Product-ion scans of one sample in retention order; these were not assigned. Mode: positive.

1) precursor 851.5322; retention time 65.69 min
(184.0908,6)
(339.8696,8)
(459.4797,61)
(477.4694,100)
(523.5168,8)
(549.5225,5)
(550.5875,13)
(551.5272,31)
(552.5107,16)
(563.5839,5)
(565.5842,3)
(566.6286,4)
(567.4730,4)
(568.5093,8)
(576.3994,6)
(577.5470,41)
(578.5637,31)
(579.5106,17)
(580.6089,9)
(593.6409,3)
(594.4852,10)
(595.4401,9)
(596.5546,4)
(605.5527,6)
(623.5151,4)
(652.5645,14)
(710.6386,12)
(720.6418,6)
(734.5984,3)
(766.5735,5)
(791.5580,17)
(792.5970,22)
(793.6700,11)
(816.8020,16)
(833.6470,19)
(834.5883,23)

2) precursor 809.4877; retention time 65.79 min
(184.0089,35)
(185.0065,4)
(339.9460,10)
(417.4102,49)
(435.4175,100)
(436.1270,4)
(509.4742,4)
(510.5046,5)
(521.4695,3)
(522.5192,3)
(523.4794,6)
(524.4681,5)
(535.4807,13)
(536.4861,12)
(537.5074,25)
(538.5027,19)
(549.5180,9)
(550.4839,8)
(551.5050,7)
(552.5811,7)
(563.4906,6)
(564.6162,4)
(577.5317,3)
(578.6153,3)
(625.5209,13)
(626.5554,9)
(628.6666,7)
(629.6492,6)
(655.6390,3)
(668.6942,3)
(684.7513,5)
(685.6310,3)
(749.5197,76)
(750.5298,51)
(791.6491,10)
(792.4778,20)

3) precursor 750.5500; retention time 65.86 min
(184.0320,4)
(266.2750,4)
(359.2194,7)
(361.2579,17)
(364.2489,100)
(365.2502,8)
(366.3479,3)
(387.2939,48)
(390.2561,65)
(392.2740,24)
(609.5594,15)
(626.6254,5)
(707.6061,4)
(732.5466,32)

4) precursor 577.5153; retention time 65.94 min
(121.0283,3)
(123.1432,3)
(125.1002,1)
(135.0637,4)
(137.0475,2)
(149.1398,3)
(151.1234,4)
(163.1802,2)
(165.1877,4)
(177.2188,1)
(205.2385,1)
(219.2131,1)
(221.1815,2)
(237.2430,6)
(238.2591,1)
(239.1940,23)
(247.1965,13)
(255.2665,2)
(265.2355,42)
(266.2832,2)
(267.2192,2)
(269.2451,1)
(293.1858,1)
(295.3384,1)
(303.3238,1)
(313.2866,3)
(321.2637,13)
(323.3732,1)
(339.3786,1)
(341.3183,3)
(503.5248,9)
(521.4197,3)
(559.5424,4)
(560.5760,1)
(569.0583,4)
(577.5114,100)

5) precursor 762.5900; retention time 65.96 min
(184.0076,100)
(185.0111,26)
(186.0076,9)
(378.2392,4)
(577.5236,38)
(621.6268,4)
(744.7368,2)

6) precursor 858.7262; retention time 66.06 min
(184.0107,100)
(185.0036,2)
(282.9720,6)
(535.4892,4)
(549.4769,13)
(559.5031,11)
(561.4498,8)
(563.5780,6)
(573.4796,8)
(575.5072,5)
(577.5237,11)
(585.4832,8)
(587.5917,9)
(589.5770,4)
(594.4833,3)
(599.5324,6)
(601.5594,6)
(603.5345,5)
(613.5256,4)
(673.5806,4)
(696.7275,4)
(717.6852,7)
(771.5258,3)
(823.6750,6)
(841.7321,39)
(858.7209,3)

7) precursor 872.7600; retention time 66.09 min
(287.2721,2)
(313.2801,3)
(314.2313,4)
(523.4849,5)
(524.4837,14)
(525.5073,12)
(549.5153,13)
(550.4926,21)
(551.5250,21)
(573.4932,49)
(575.5168,25)
(597.5385,2)
(598.4884,12)
(599.5143,17)
(600.5002,3)
(601.5367,37)
(603.5564,22)
(605.5214,2)
(625.5983,3)
(626.5434,10)
(627.5699,19)
(837.7995,9)
(854.8624,2)
(855.7737,100)

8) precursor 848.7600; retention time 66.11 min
(547.5098,15)
(548.5049,46)
(549.5067,62)
(550.5344,4)
(551.5266,8)
(563.5437,3)
(575.5329,34)
(576.5450,70)
(577.5466,100)
(578.6141,4)
(579.5404,3)
(602.5607,3)
(603.5648,7)
(604.5754,6)
(605.5569,9)
(813.8690,2)
(830.7291,3)
(831.7513,38)

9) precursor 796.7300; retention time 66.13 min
(184.0000,7)
(459.2518,5)
(495.4612,19)
(496.4664,55)
(497.4618,52)
(521.4855,12)
(522.4900,39)
(523.4837,58)
(524.4923,29)
(525.4779,29)
(537.4965,3)
(549.4938,21)
(550.5181,74)
(551.4931,100)
(552.2202,3)
(577.5244,4)
(578.5466,17)
(579.5370,27)
(655.5707,7)
(737.5200,6)
(779.7228,22)

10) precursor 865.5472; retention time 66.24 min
(339.9622,11)
(473.4821,60)
(474.1104,3)
(491.4883,100)
(492.1342,3)
(806.6350,2)
(848.3605,12)

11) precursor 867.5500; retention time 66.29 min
(339.9353,12)
(340.9119,5)
(341.9883,9)
(347.4150,2)
(377.4244,2)
(473.5177,50)
(474.5186,33)
(475.5092,58)
(491.5027,79)
(492.5140,57)
(493.5183,100)
(585.4675,3)
(782.5798,28)
(807.7484,9)
(808.6642,16)
(849.7461,11)
(850.6359,24)

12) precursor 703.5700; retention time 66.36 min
(184.0212,100)
(339.2536,3)
(340.2608,4)
(364.2295,13)
(365.2562,12)
(685.5698,18)

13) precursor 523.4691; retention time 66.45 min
(109.0857,13)
(111.0696,8)
(123.0576,23)
(125.0582,5)
(135.0506,3)
(137.0614,17)
(139.0599,2)
(151.1449,5)
(165.1821,4)
(183.0432,2)
(184.1946,2)
(193.1010,8)
(210.1579,2)
(211.1514,97)
(212.1443,5)
(219.2574,2)
(221.1461,10)
(237.2531,6)
(238.1772,9)
(239.1670,100)
(240.1867,6)
(257.2588,3)
(265.3150,3)
(266.2406,2)
(267.2898,3)
(269.3042,2)
(285.1490,6)
(286.2217,6)
(295.2002,2)
(313.2872,2)
(314.3030,4)
(504.6839,6)
(505.4310,11)
(506.4437,5)

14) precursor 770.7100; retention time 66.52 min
(184.0412,23)
(194.9585,2)
(433.2232,3)
(459.2600,3)
(468.4576,2)
(495.4620,19)
(496.4659,63)
(497.4537,61)
(523.4839,18)
(524.4918,78)
(525.5002,100)
(551.5220,5)
(552.5410,17)
(553.5270,22)
(599.5051,2)
(629.5622,30)
(711.5635,9)
(727.4966,6)
(728.5440,2)
(753.3998,6)

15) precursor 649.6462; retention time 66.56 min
(127.0450,12)
(137.1320,4)
(141.0450,19)
(151.0276,6)
(155.0925,31)
(169.1145,38)
(183.1080,41)
(184.0698,4)
(197.1560,43)
(211.2340,45)
(221.2087,5)
(223.1742,4)
(225.1647,38)
(239.1836,57)
(253.2286,45)
(257.2131,8)
(265.2188,4)
(267.2373,31)
(277.2886,4)
(281.2162,25)
(295.2443,14)
(297.2150,51)
(313.2646,5)
(337.3011,75)
(339.2467,13)
(340.1417,4)
(363.2039,4)
(375.3646,77)
(376.4117,4)
(384.3283,9)
(393.3622,100)
(593.4944,12)
(619.7501,10)
(630.6002,12)
(631.5913,57)
(632.5997,22)

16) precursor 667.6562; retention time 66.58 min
(177.1350,4)
(189.1459,3)
(239.1117,4)
(265.2883,5)
(283.3399,10)
(284.2217,14)
(309.3394,10)
(310.3194,5)
(317.2794,5)
(329.2519,3)
(330.3769,3)
(341.3367,6)
(357.3894,3)
(363.8482,3)
(383.3784,4)
(439.3575,4)
(460.5142,3)
(523.5559,5)
(532.4320,5)
(542.5823,4)
(543.4883,30)
(544.6399,41)
(549.5317,4)
(554.1800,4)
(555.3785,3)
(563.7507,3)
(566.0477,3)
(592.6357,3)
(608.7487,5)
(610.5310,11)
(611.5505,19)
(615.5860,3)
(632.1232,9)
(649.7566,100)
(658.4765,4)
(659.3356,23)

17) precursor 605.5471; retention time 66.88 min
(135.0869,4)
(137.0830,2)
(149.0697,3)
(151.0811,2)
(153.1641,1)
(163.0934,2)
(165.1575,2)
(177.1241,1)
(179.1129,1)
(187.1548,1)
(223.2172,1)
(237.1325,1)
(247.1829,9)
(248.1396,1)
(249.1793,4)
(265.1975,46)
(266.1649,6)
(267.2096,20)
(285.2849,1)
(293.2864,1)
(303.2935,1)
(321.2576,11)
(322.3011,2)
(323.2403,2)
(325.2914,1)
(341.2719,5)
(531.5291,10)
(549.4987,3)
(587.5534,3)
(588.4684,1)
(605.5534,100)

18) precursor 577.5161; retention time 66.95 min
(121.0801,2)
(123.0688,3)
(135.0336,4)
(137.0534,3)
(149.0756,4)
(151.0852,3)
(163.0938,3)
(165.1353,3)
(177.1541,1)
(191.1214,1)
(219.2343,1)
(221.1748,2)
(237.1771,4)
(239.1914,24)
(247.1864,11)
(255.1897,1)
(265.2249,48)
(266.2001,1)
(267.2875,1)
(297.2001,1)
(303.2735,1)
(313.2239,4)
(321.2788,12)
(341.3031,2)
(503.5644,10)
(521.4842,2)
(559.4852,2)
(569.0109,2)
(577.5245,100)

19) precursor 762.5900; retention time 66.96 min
(184.0001,100)
(185.0017,30)
(185.9920,10)
(378.2280,4)
(385.2985,2)
(577.5135,40)
(621.5814,4)
(744.7115,5)
(762.5963,5)

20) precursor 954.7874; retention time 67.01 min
(351.2449,1)
(352.1997,1)
(604.5980,2)
(607.6445,1)
(609.5411,23)
(611.6378,1)
(625.5779,7)
(626.6208,12)
(627.4933,1)
(649.6305,2)
(650.5736,2)
(671.5316,13)
(672.5373,31)
(673.4680,2)
(695.7932,1)
(697.5458,17)
(698.5900,1)
(936.6848,1)
(937.7785,14)
(938.7924,1)
(954.7791,100)

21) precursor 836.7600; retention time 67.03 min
(184.0287,6)
(445.4477,2)
(463.4796,4)
(522.5035,4)
(523.4601,3)
(535.5108,22)
(536.5095,60)
(537.4993,78)
(538.5886,4)
(549.5045,31)
(550.5131,68)
(551.5183,77)
(552.4350,3)
(561.5280,12)
(562.5212,43)
(563.5276,86)
(564.5308,78)
(565.5294,100)
(575.4954,5)
(576.5212,16)
(577.5356,35)
(578.5458,25)
(579.5624,35)
(589.6038,7)
(590.6595,27)
(591.5529,36)
(593.6370,3)
(605.5923,3)
(651.5640,68)
(652.5643,3)
(777.6215,7)
(778.6539,14)
(801.7886,3)
(818.7931,5)
(819.7698,54)
(820.4757,3)

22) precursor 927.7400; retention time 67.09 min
(351.1646,3)
(577.5040,3)
(578.4492,1)
(580.6498,1)
(599.5019,22)
(600.4059,1)
(623.3996,1)
(626.5517,1)
(627.6410,1)
(628.5861,1)
(643.4114,1)
(645.4713,19)
(646.5040,1)
(649.5481,1)
(671.5055,22)
(672.5200,1)
(673.6234,1)
(910.7797,5)
(927.7462,100)

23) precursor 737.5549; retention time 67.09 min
(97.0937,5)
(100.0615,5)
(125.1246,5)
(134.1356,5)
(148.0086,7)
(149.0773,5)
(155.0097,31)
(184.0726,100)
(185.0762,40)
(186.0768,23)
(211.0349,15)
(216.7970,5)
(218.1556,6)
(332.3531,6)
(349.7133,6)
(383.4709,6)
(386.9154,7)
(426.8954,6)
(492.1094,5)
(723.6779,7)

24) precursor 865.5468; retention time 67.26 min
(340.0032,12)
(403.4665,3)
(463.2205,3)
(473.5079,60)
(491.4848,100)
(509.1886,5)
(564.5712,3)
(565.5908,2)
(566.6079,7)
(577.5511,5)
(578.6085,5)
(583.5389,19)
(585.5013,12)
(591.7361,2)
(592.5547,4)
(597.5420,13)
(599.5687,3)
(608.7652,3)
(609.5544,18)
(611.4494,7)
(623.4847,2)
(625.5967,3)
(637.6014,2)
(680.5892,3)
(729.6340,3)
(734.6731,8)
(780.6302,7)
(783.6305,5)
(805.7816,2)
(806.6567,24)
(847.5654,13)
(848.5518,17)

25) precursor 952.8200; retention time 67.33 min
(313.2418,3)
(314.1991,2)
(603.5799,7)
(604.5859,23)
(605.5861,22)
(651.5710,8)
(652.5775,32)
(653.5673,38)
(654.4028,2)
(917.8467,4)
(935.8052,100)
(936.4853,3)

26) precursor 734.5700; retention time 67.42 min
(184.0107,100)
(184.8638,5)
(406.3859,2)
(463.2807,7)
(593.6218,2)
(701.5917,12)
(716.4384,3)
(717.6202,11)
(719.6111,3)

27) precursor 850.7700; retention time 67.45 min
(549.5444,37)
(550.5319,100)
(551.5214,81)
(575.5546,6)
(576.5538,19)
(577.5511,28)
(578.5536,24)
(579.5536,23)
(603.6026,9)
(604.5775,33)
(605.5657,34)
(832.8207,11)
(833.7918,26)

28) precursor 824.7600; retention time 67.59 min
(523.5342,36)
(524.5161,98)
(525.5217,89)
(549.5266,28)
(550.5237,90)
(551.5187,99)
(552.5160,7)
(553.5410,6)
(577.5564,22)
(578.5648,85)
(579.5266,100)
(580.1702,4)
(806.7626,4)
(807.7632,24)

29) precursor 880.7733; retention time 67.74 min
(311.2327,5)
(535.5252,100)
(575.5612,4)
(576.5242,8)
(579.5786,3)
(581.6366,2)
(597.5239,58)
(598.5219,67)
(599.5266,17)
(600.5299,11)
(603.6671,2)
(604.5319,4)
(607.6708,2)
(609.5417,15)
(621.5230,7)
(623.5432,29)
(624.5519,13)
(625.5438,26)
(626.5411,33)
(627.5371,5)
(821.7581,12)
(863.7638,50)

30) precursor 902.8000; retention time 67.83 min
(577.6034,3)
(578.5563,5)
(579.5412,4)
(601.5391,20)
(602.5455,73)
(603.5417,99)
(604.5510,31)
(605.5667,32)
(629.6458,3)
(630.6276,3)
(631.5863,3)
(867.7982,11)
(885.7882,100)

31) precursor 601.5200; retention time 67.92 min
(133.0639,5)
(135.0569,10)
(147.1078,6)
(149.0123,13)
(159.1525,4)
(161.0500,8)
(163.1023,15)
(175.0762,8)
(177.1516,8)
(189.0821,6)
(191.1339,5)
(245.1997,23)
(247.1565,13)
(249.2174,4)
(263.1815,58)
(265.2074,65)
(271.1863,4)
(289.2787,6)
(301.1946,9)
(313.3172,15)
(319.2162,100)
(321.2600,16)
(335.2710,4)
(337.2498,21)
(339.2537,58)
(341.3724,6)
(345.2391,11)
(347.2621,5)
(433.4420,4)
(489.4539,5)
(509.4792,17)
(527.4979,54)
(545.5048,49)
(583.5374,19)
(584.5005,6)
(593.0759,7)

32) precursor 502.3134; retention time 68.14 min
(264.3029,14)
(359.3147,4)
(361.3410,14)
(390.3430,2)
(415.1922,10)
(441.8585,2)
(446.2087,2)
(459.3516,2)
(467.4417,2)
(484.2721,16)
(485.3422,100)
(493.8000,3)

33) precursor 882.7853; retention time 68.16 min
(145.8136,6)
(184.0724,100)
(198.8245,5)
(198.8355,6)
(238.8569,6)
(246.0987,7)
(248.2110,6)
(267.8298,6)
(283.0186,21)
(355.3456,7)
(383.9525,6)
(402.4687,6)
(451.4862,6)
(466.9563,7)
(470.0398,6)
(810.7722,7)
(822.6664,7)
(834.9269,6)

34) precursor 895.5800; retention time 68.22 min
(339.9132,4)
(342.0235,3)
(501.5500,19)
(502.5912,17)
(503.5623,38)
(519.5894,33)
(520.5726,18)
(521.5708,48)
(549.6038,22)
(550.5549,30)
(565.5798,7)
(590.6051,9)
(598.6204,6)
(604.6194,5)
(610.9277,4)
(611.5899,36)
(612.5220,100)
(613.5185,37)
(624.6896,4)
(625.5538,21)
(626.6199,45)
(627.6202,16)
(635.6619,9)
(636.8202,3)
(637.5299,3)
(638.6385,4)
(639.6903,7)
(640.7017,8)
(641.7002,2)
(650.6605,3)
(652.6078,3)
(810.7200,8)
(835.7232,5)
(836.7161,3)
(877.8823,17)
(878.8777,36)

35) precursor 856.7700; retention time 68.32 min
(184.0113,4)
(313.2213,3)
(509.5010,73)
(510.2131,3)
(535.5247,6)
(573.5810,2)
(597.5240,11)
(599.5375,8)
(601.5358,2)
(611.5612,31)
(838.9349,2)
(839.7818,100)

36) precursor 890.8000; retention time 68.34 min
(575.5734,2)
(576.5300,7)
(577.5388,8)
(589.5689,26)
(590.5686,90)
(591.5635,100)
(592.5754,3)
(593.5401,3)
(603.5834,13)
(604.5690,44)
(605.5690,50)
(617.5565,4)
(618.5847,7)
(619.5936,11)
(855.9088,4)
(873.8374,49)
(890.8127,7)

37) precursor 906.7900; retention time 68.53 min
(240.1889,2)
(266.3154,1)
(283.2168,1)
(286.9934,2)
(561.6782,1)
(573.5894,4)
(574.5563,4)
(578.4866,1)
(579.5905,1)
(599.5732,1)
(600.4923,4)
(603.6796,2)
(604.6642,2)
(605.5690,7)
(606.6038,9)
(607.6198,8)
(621.5672,3)
(622.5907,4)
(623.5443,14)
(624.5511,7)
(625.5603,3)
(626.6978,2)
(628.5419,3)
(635.6446,1)
(646.6709,2)
(647.6510,2)
(649.5738,51)
(650.6077,22)
(651.6040,2)
(652.6564,2)
(677.6581,1)
(678.6342,2)
(847.6464,4)
(888.9605,2)
(889.8408,11)
(906.7823,100)

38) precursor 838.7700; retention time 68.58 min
(523.5628,2)
(524.5006,4)
(525.5137,4)
(536.5178,4)
(537.5071,17)
(538.5237,38)
(539.5164,38)
(549.5235,3)
(550.5283,13)
(551.5258,25)
(552.5308,39)
(553.5269,39)
(563.5367,22)
(564.5357,80)
(565.5305,100)
(566.5283,8)
(567.5607,8)
(577.5556,7)
(578.5476,26)
(579.5504,32)
(591.5566,3)
(592.5763,10)
(593.5709,16)
(653.5899,15)
(779.6747,3)
(821.7800,19)

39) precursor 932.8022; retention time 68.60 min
(283.1131,1)
(286.9380,7)
(577.6106,1)
(578.5438,1)
(587.6181,1)
(599.5910,5)
(600.6002,8)
(602.6380,1)
(603.6495,2)
(604.5765,1)
(605.5911,1)
(622.4912,1)
(625.7184,1)
(626.5546,2)
(627.5675,2)
(628.5489,3)
(633.6621,1)
(647.5301,3)
(648.5069,5)
(649.5220,20)
(650.5499,12)
(651.5386,1)
(653.6293,1)
(654.6359,1)
(672.6653,1)
(673.5811,3)
(674.5997,1)
(675.5695,8)
(676.5032,18)
(677.4781,1)
(678.6337,1)
(796.7063,1)
(873.7714,1)
(897.7472,1)
(915.7938,5)
(932.7898,100)

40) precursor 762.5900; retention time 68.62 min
(184.0123,100)
(185.0004,26)
(185.9991,11)
(378.2678,4)
(577.6083,27)
(621.6019,5)
(744.5350,4)

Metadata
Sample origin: Homo sapiens
Mass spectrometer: LTQ Orbitrap Velos
Preparation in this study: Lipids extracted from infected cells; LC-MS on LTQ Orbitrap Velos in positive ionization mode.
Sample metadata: material: cells; time: 60 h post-infection; dose: MOI 5; strain: 2B4; treatment: icSARS-CoV delta ORF6 mutant infection; method: lipidomics, positive ionization, LTQ Orbitrap Velos
Dataset: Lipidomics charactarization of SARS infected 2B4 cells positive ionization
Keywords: proteomics
